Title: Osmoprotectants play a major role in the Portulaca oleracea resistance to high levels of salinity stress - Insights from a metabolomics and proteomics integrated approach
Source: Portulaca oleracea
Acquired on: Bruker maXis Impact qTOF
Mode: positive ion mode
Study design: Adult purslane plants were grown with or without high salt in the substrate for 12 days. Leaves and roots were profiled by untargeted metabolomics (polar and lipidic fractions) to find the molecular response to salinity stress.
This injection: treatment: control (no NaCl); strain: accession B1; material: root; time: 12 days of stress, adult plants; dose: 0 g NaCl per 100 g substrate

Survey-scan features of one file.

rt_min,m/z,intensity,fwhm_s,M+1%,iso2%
6.94,422.302,7.5e2,2,-,-
6.94,701.175,7.1e2,3,-,-
6.94,971.704,8.8e2,10,-,-
6.94,468.388,7.5e2,10,-,-
6.95,367.113,7.2e2,3,-,-
6.96,739.534,1.1e3,24,-,-
6.97,700.841,9.9e2,8,-,-
6.97,489.805,8.8e2,8,-,-
6.98,991.050,7.6e2,12,-,-
6.98,959.961,7.2e2,7,-,-
6.98,984.709,7.2e2,3,-,-
6.99,360.322,1.1e3,5,-,-
6.99,1051.725,9.2e2,4,-,-
6.99,324.152,1.2e3,13,-,-
6.99,353.266,1.0e3,24,-,-
6.99,300.929,7.0e2,6,-,-
7.00,868.120,8.4e2,20,-,-
7.00,894.314,7.1e2,8,-,-
7.00,642.800,7.0e2,4,-,-
7.01,778.231,1.1e3,23,-,-
7.01,817.259,9.2e2,17,-,-
7.02,720.189,1.2e3,53,-,-
7.02,509.849,9.0e2,7,-,-
7.02,984.202,8.6e2,7,-,-
7.03,378.899,9.9e2,25,-,-
7.03,526.431,7.4e2,9,-,-
7.04,297.878,1.3e3,21,-,-
7.04,345.138,1.1e3,5,-,-
7.04,306.893,9.8e2,40,-,-
7.04,739.871,9.4e2,4,-,-
7.04,952.358,8.5e2,11,108,-
7.04,1029.745,8.4e2,11,-,-
7.04,806.090,7.3e2,3,-,-
7.04,511.471,7.2e2,8,-,-
7.04,758.883,1.2e3,58,-,-
7.04,430.912,1.0e3,22,-,-
7.04,955.183,1.0e3,4,-,-
7.04,661.813,9.5e2,6,-,-
7.04,1013.227,8.6e2,7,-,-
7.05,923.009,9.4e2,5,-,-
7.05,1071.266,7.3e2,16,-,-
7.05,722.513,7.2e2,4,-,-
7.05,747.796,6.8e2,3,-,-
7.06,684.200,9.2e2,5,-,-
7.06,913.996,9.0e2,6,-,-
7.06,991.049,7.7e2,4,-,-
7.06,693.495,6.9e2,4,-,-
7.06,816.591,6.9e2,14,-,-
7.08,797.577,1.0e3,21,-,-
7.08,894.648,9.2e2,11,-,-
7.08,397.271,8.2e2,9,-,-
7.09,751.534,8.2e2,10,-,-
7.09,353.265,7.6e2,8,-,-
7.09,461.362,9.8e2,25,-,-
7.09,874.968,8.0e2,14,-,-
7.09,1521.971,7.4e2,9,-,-
7.10,300.896,1.1e3,16,-,-
7.10,550.628,1.0e3,10,-,-
7.10,719.856,1.0e3,14,-,-
7.10,367.112,6.8e2,6,-,-
7.11,933.009,1.0e3,13,-,-
7.11,360.320,8.6e2,5,-,-
7.11,1030.080,7.6e2,5,-,-
7.11,1013.726,7.0e2,2,-,-
7.12,810.076,9.0e2,4,-,-
7.12,758.551,8.8e2,10,-,-
7.12,483.344,7.8e2,4,-,-
7.13,486.306,1.0e3,62,-,-
7.13,1010.731,8.9e2,7,-,-
7.14,339.345,1.0e3,81,-,-
7.14,371.226,8.4e2,8,-,-
7.14,495.831,8.2e2,7,-,-
7.14,868.119,8.1e2,11,-,-
7.14,791.578,7.6e2,3,-,-
7.15,874.631,8.3e2,8,-,-
7.15,778.567,7.4e2,2,-,-
7.17,896.639,1.1e3,12,-,-
7.17,664.463,8.8e2,3,-,-
7.17,991.384,7.5e2,3,-,-
7.18,523.863,9.6e2,32,-,-
7.19,816.924,1.0e3,8,-,-
7.19,867.618,8.3e2,14,-,-
7.20,468.388,9.8e2,15,-,-
7.20,780.556,9.0e2,6,86,-
7.21,913.661,1.2e3,3,-,-
7.21,1013.223,7.1e2,13,-,-
7.22,809.579,1.1e3,6,-,-
7.23,681.829,8.8e2,7,-,-
7.23,681.160,8.0e2,7,-,-
7.23,359.316,7.8e2,13,-,-
7.24,345.134,1.1e3,11,-,-
7.24,458.265,8.6e2,9,-,-
7.24,371.228,8.0e2,6,-,-
7.24,894.315,9.5e2,9,100,-
7.24,954.681,8.7e2,14,-,-
7.24,991.388,7.5e2,4,-,-
7.25,1521.967,1.1e3,18,-,-
7.25,719.855,7.6e2,2,-,-
7.26,642.800,1.1e3,7,-,-
7.26,354.283,9.8e2,47,-,-
7.26,1042.243,7.3e2,7,-,-
7.27,315.156,9.7e2,8,-,-
7.28,778.230,8.8e2,7,-,-
7.29,436.277,1.3e3,27,-,-
7.29,780.555,9.2e2,8,-,-
7.29,991.051,9.1e2,7,-,-
7.29,926.162,1.0e3,31,-,-
7.29,797.243,9.4e2,8,-,-
7.29,984.204,9.0e2,28,-,-
7.29,662.149,8.1e2,3,-,-
7.30,816.593,7.4e2,4,-,-
7.31,952.690,1.2e3,11,-,-
7.31,739.872,8.0e2,11,-,-
7.31,360.323,7.6e2,8,-,-
7.32,623.029,9.9e2,5,-,-
7.32,509.849,9.3e2,9,-,-
7.33,836.607,7.5e2,5,-,-
7.34,809.577,7.8e2,5,-,-
7.34,875.302,7.0e2,5,-,-
7.34,955.183,7.7e2,8,-,-
7.34,868.119,7.1e2,4,-,-
7.34,777.894,7.0e2,4,-,-
7.35,700.507,1.2e3,17,-,-
7.35,720.524,8.4e2,11,-,-
7.36,797.578,1.2e3,47,-,-
7.36,722.514,8.0e2,13,-,-
7.37,453.784,1.1e3,4,-,-
7.37,971.704,1.0e3,14,-,-
7.37,925.662,8.6e2,17,-,-
7.37,1010.734,7.3e2,4,-,-
7.38,438.378,8.1e2,42,-,-
7.38,701.179,7.8e2,3,-,-
7.39,362.864,9.7e2,4,-,-
7.39,897.141,9.1e2,15,-,-
7.39,913.997,9.0e2,8,-,-
7.39,781.057,7.7e2,5,-,-
7.40,388.254,1.1e3,17,-,-
7.40,991.385,9.0e2,2,-,-
7.40,874.636,7.0e2,4,123,-
7.41,424.364,9.7e2,13,-,-
7.41,933.007,8.4e2,10,102,-
7.42,739.536,1.0e3,21,-,-
7.42,952.354,8.0e2,4,-,-
7.43,836.272,1.2e3,22,-,-
7.43,664.464,1.0e3,19,-,-
7.43,839.098,9.7e2,44,-,-
7.43,483.345,8.2e2,6,-,-
7.43,776.816,8.0e2,4,-,-
7.44,549.406,9.5e2,28,-,-
7.44,894.316,8.2e2,7,-,-
7.44,468.389,8.2e2,4,-,-
7.44,308.194,1.1e3,12,-,-
7.44,372.319,1.0e3,63,-,-
7.44,752.035,9.0e2,11,-,-
7.45,642.800,8.2e2,6,-,-
7.46,482.404,1.2e3,39,-,-
7.46,430.911,1.1e3,27,-,-
7.46,669.658,7.6e2,13,-,-
7.46,972.042,7.4e2,4,-,-
7.47,809.578,9.1e2,3,92,-
7.47,875.301,8.7e2,5,-,-
7.47,661.812,8.2e2,9,-,-
7.49,359.315,1.0e3,19,-,-
7.50,867.620,8.2e2,7,-,-
7.50,360.321,8.1e2,3,-,-
7.50,894.650,7.4e2,17,-,-
7.51,344.227,1.2e3,47,-,-
7.52,371.228,9.3e2,7,-,-
7.52,315.156,9.2e2,8,-,-
7.52,751.537,8.4e2,2,-,-
7.52,362.867,6.8e2,7,-,-
7.53,324.152,9.1e2,25,-,-
7.53,377.326,7.6e2,6,-,-
7.54,797.244,6.9e2,13,-,-
7.54,431.241,9.6e2,11,-,-
7.54,388.254,9.5e2,14,-,-
7.54,925.661,6.8e2,4,-,-
7.55,700.842,9.1e2,20,-,-
7.55,739.201,8.6e2,7,-,-
7.55,868.123,8.5e2,2,-,-
7.56,732.647,8.8e2,9,-,-
7.57,681.160,7.4e2,8,-,-
7.57,781.056,7.4e2,8,-,-
7.58,797.912,8.9e2,3,-,-
7.58,739.871,8.6e2,5,-,-
7.58,654.329,6.7e2,4,-,-
7.59,509.849,9.2e2,4,-,-
7.59,855.955,8.6e2,12,-,-
7.59,473.828,7.7e2,4,-,-
7.59,897.140,8.5e2,3,-,-
7.59,353.266,8.3e2,6,-,-
7.60,471.795,1.1e3,7,-,-
7.60,377.326,7.5e2,3,-,-
7.60,1012.722,7.5e2,2,-,-
7.60,506.854,7.4e2,3,-,-
7.61,368.424,7.6e2,5,-,-
7.61,495.831,6.9e2,6,-,-
7.62,778.231,1.1e3,34,-,-
7.62,691.640,9.7e2,4,-,-
7.62,397.271,7.2e2,4,-,-
7.64,867.620,9.1e2,2,-,-
7.64,836.607,7.6e2,13,-,-
7.64,378.900,9.5e2,53,-,-
7.64,327.078,8.1e2,12,-,-
7.64,1521.968,7.5e2,6,-,-
7.65,371.227,9.8e2,6,-,-
7.67,1042.244,6.8e2,13,-,-
7.68,816.926,1.1e3,13,-,-
7.68,897.141,9.8e2,30,-,-
7.68,422.304,7.8e2,3,-,-
7.68,780.557,8.7e2,5,-,-
7.68,984.201,8.5e2,9,-,-
7.68,1013.226,7.7e2,11,-,-
7.69,300.895,1.3e3,18,-,-
7.69,894.314,1.0e3,5,-,-
7.69,952.688,7.0e2,4,-,-
7.71,836.270,1.1e3,2,-,-
7.71,809.577,8.0e2,13,-,-
7.72,306.893,8.9e2,9,-,-
7.72,406.328,7.6e2,15,-,-
7.72,1222.992,7.1e2,9,-,-
7.73,797.246,7.4e2,13,-,-
7.73,955.182,9.0e2,29,-,-
7.73,353.265,7.2e2,4,-,-
7.74,681.161,8.4e2,12,-,-
7.74,300.930,7.2e2,11,-,-
7.75,923.009,1.1e3,54,-,-
7.75,512.475,8.2e2,10,-,-
7.75,468.387,7.9e2,12,-,-
7.75,1041.741,7.7e2,3,-,-
7.76,913.660,8.3e2,7,-,-
7.76,1012.724,8.2e2,10,-,-
7.76,453.783,6.9e2,5,-,-
7.77,758.220,1.0e3,53,-,-
7.77,482.405,1.0e3,11,-,-
7.77,495.832,8.6e2,2,-,-
7.78,838.598,8.8e2,25,-,-
7.78,360.323,6.8e2,7,-,-
7.78,751.536,8.1e2,14,-,-
7.78,623.029,7.6e2,4,-,-
7.78,926.162,7.3e2,6,-,-
7.78,1071.266,6.9e2,4,-,-
7.79,867.618,1.1e3,28,-,-
7.79,896.639,1.1e3,70,-,-
7.79,648.461,8.6e2,8,-,-
7.79,1029.746,7.6e2,6,-,-
7.80,486.306,1.1e3,24,-,-
7.80,408.457,9.0e2,6,-,-
7.80,424.363,7.0e2,3,-,-
7.81,720.188,9.7e2,9,-,-
7.81,315.155,8.4e2,21,-,-
7.81,933.009,6.8e2,3,-,-
7.82,473.828,1.2e3,20,-,-
7.82,778.563,8.0e2,6,-,-
7.83,549.406,9.5e2,25,-,-
7.83,925.661,9.4e2,8,-,-
7.83,1013.224,9.1e2,14,-,-
7.83,781.057,8.5e2,6,-,-
7.83,809.576,8.3e2,4,-,-
7.84,423.456,1.1e3,27,-,-
7.84,430.910,9.7e2,4,81,-
7.84,377.327,9.2e2,5,-,-
7.84,642.466,8.8e2,4,-,-
7.84,758.883,8.6e2,7,-,-
7.84,367.114,8.0e2,5,-,-
7.85,983.701,9.0e2,14,-,-
7.85,855.956,7.4e2,5,-,-
7.85,573.487,6.8e2,9,-,-
7.86,832.239,9.5e2,8,-,-
7.86,751.534,9.0e2,11,-,-
7.87,874.631,6.9e2,9,-,-
7.88,299.873,7.8e2,11,-,-
7.89,482.404,9.4e2,10,-,-
7.89,388.255,9.2e2,12,-,-
7.89,664.465,7.8e2,18,-,-
7.89,526.431,7.8e2,10,-,-
7.90,933.007,7.4e2,4,-,-
7.91,306.892,9.1e2,4,-,-
7.91,1100.287,8.7e2,4,-,-
7.91,700.507,7.6e2,3,-,-
7.92,693.492,8.8e2,8,-,-
7.93,308.195,7.4e2,3,-,-
7.93,984.203,7.2e2,16,89,-
7.93,408.455,7.0e2,4,-,-
7.93,809.575,1.0e3,7,-,-
7.94,461.362,1.0e3,41,-,-
7.94,836.273,1.0e3,5,-,-
7.94,681.829,8.5e2,4,-,-
7.94,780.556,8.3e2,13,-,-
7.94,758.219,7.7e2,5,-,-
7.95,513.843,1.1e3,8,-,-
7.95,739.537,1.0e3,17,-,-
7.95,868.121,9.5e2,7,-,-
7.95,359.316,7.2e2,10,-,-
7.96,1071.268,8.3e2,5,-,-
7.97,838.599,1.3e3,22,69,-
7.97,925.661,1.0e3,23,-,-
7.97,894.315,9.0e2,10,-,-
7.97,874.966,8.4e2,10,-,-
7.98,345.136,9.8e2,18,-,-
7.98,353.266,8.1e2,7,-,-
7.98,312.988,6.9e2,7,-,-
7.99,855.621,1.3e3,7,-,-
7.99,297.878,1.1e3,27,-,-
7.99,983.703,9.4e2,7,-,-
7.99,778.566,9.2e2,4,-,-
7.99,432.280,6.9e2,4,-,-
7.99,341.306,6.8e2,4,-,-
8.00,926.161,1.1e3,17,-,-
8.00,1012.721,9.1e2,8,-,-
8.00,372.319,8.8e2,12,-,-
8.00,719.853,8.7e2,6,121,-
8.00,509.849,8.7e2,14,-,-
8.00,722.514,8.4e2,27,-,-
8.00,661.814,8.2e2,9,-,-
8.01,817.262,8.4e2,5,-,-
8.01,406.328,7.9e2,9,-,-
8.02,299.872,8.0e2,3,-,-
8.02,836.608,7.0e2,13,-,-
8.03,306.894,8.8e2,4,-,-
8.03,360.323,8.6e2,12,-,-
8.03,662.146,7.8e2,6,-,-
8.03,781.056,1.0e3,4,-,-
8.03,431.240,8.2e2,9,-,-
8.03,397.273,7.8e2,11,-,-
8.03,433.331,7.2e2,3,-,-
8.03,1041.745,7.1e2,6,-,-
8.03,327.078,6.8e2,2,-,-
8.03,522.597,6.8e2,5,-,-
8.04,832.236,8.4e2,6,-,-
8.04,758.884,7.1e2,9,-,-
8.06,315.156,7.8e2,3,-,-
8.06,855.953,7.2e2,3,-,-
8.06,297.242,6.8e2,6,-,-
8.07,430.912,1.1e3,27,-,-
8.07,809.576,9.2e2,12,-,-
8.08,300.893,9.5e2,7,-,-
8.08,353.266,9.1e2,10,-,-
8.09,797.243,9.2e2,7,-,-
8.09,874.635,7.6e2,3,-,-
8.10,344.228,1.0e3,17,-,-
8.10,758.219,8.3e2,7,-,-
8.11,778.230,1.2e3,22,-,-
8.11,722.515,1.0e3,10,-,-
8.11,720.188,7.7e2,7,-,-
8.13,894.648,1.0e3,11,-,-
8.13,664.461,9.7e2,7,-,-
8.13,816.925,1.2e3,21,-,-
8.13,739.536,9.8e2,31,-,-
8.13,406.329,9.0e2,11,-,-
8.13,1041.742,8.6e2,12,-,-
8.13,778.565,8.2e2,5,-,-
8.14,461.363,8.8e2,7,-,-
8.15,874.966,9.4e2,12,-,-
8.15,855.619,8.2e2,4,-,-
8.15,295.300,8.1e2,4,-,-
8.15,833.241,8.0e2,20,-,-
8.16,582.458,9.3e2,4,-,-
8.16,354.284,8.0e2,27,-,-
8.16,719.856,7.8e2,7,-,-
8.17,468.389,9.0e2,17,-,-
8.17,371.229,7.5e2,5,-,-
8.18,984.203,9.7e2,8,-,-
8.18,835.938,9.4e2,7,-,-
8.18,832.239,7.8e2,8,-,-
8.18,875.301,7.0e2,3,-,-
8.18,482.404,1.1e3,3,-,-
8.18,1012.722,1.1e3,8,-,-
8.18,300.929,9.9e2,9,-,-
8.18,1049.801,8.3e2,4,-,-
8.19,523.864,1.2e3,8,-,-
8.20,739.199,8.9e2,4,-,-
8.20,739.869,7.9e2,6,-,-
8.21,897.142,7.5e2,5,-,-
8.22,855.952,8.7e2,5,-,-
8.22,297.242,7.9e2,8,-,-
8.22,1042.244,7.8e2,15,-,-
8.23,797.578,8.5e2,11,-,-
8.23,720.189,8.1e2,9,-,-
8.23,894.313,7.8e2,11,-,-
8.23,1049.806,7.7e2,6,-,-
8.23,397.270,7.0e2,4,-,-
8.23,609.427,1.2e3,13,-,-
8.23,324.153,1.0e3,24,-,-
8.23,834.240,7.4e2,7,-,-
8.24,359.315,9.6e2,5,-,-
8.24,836.274,7.0e2,5,-,-
8.25,1048.800,1.0e3,10,-,-
8.25,509.848,9.8e2,11,-,-
8.25,913.662,7.4e2,8,-,-
8.26,582.456,1.1e3,8,-,-
8.26,367.112,8.1e2,5,-,-
8.26,874.631,7.9e2,6,-,-
8.27,461.361,1.0e3,14,-,-
8.27,315.156,8.5e2,9,-,-
8.28,810.079,9.8e2,12,-,-
8.28,664.465,1.2e3,16,-,-
8.28,758.549,8.2e2,5,-,-
8.28,719.857,7.3e2,3,-,-
8.29,681.493,1.3e3,35,-,-
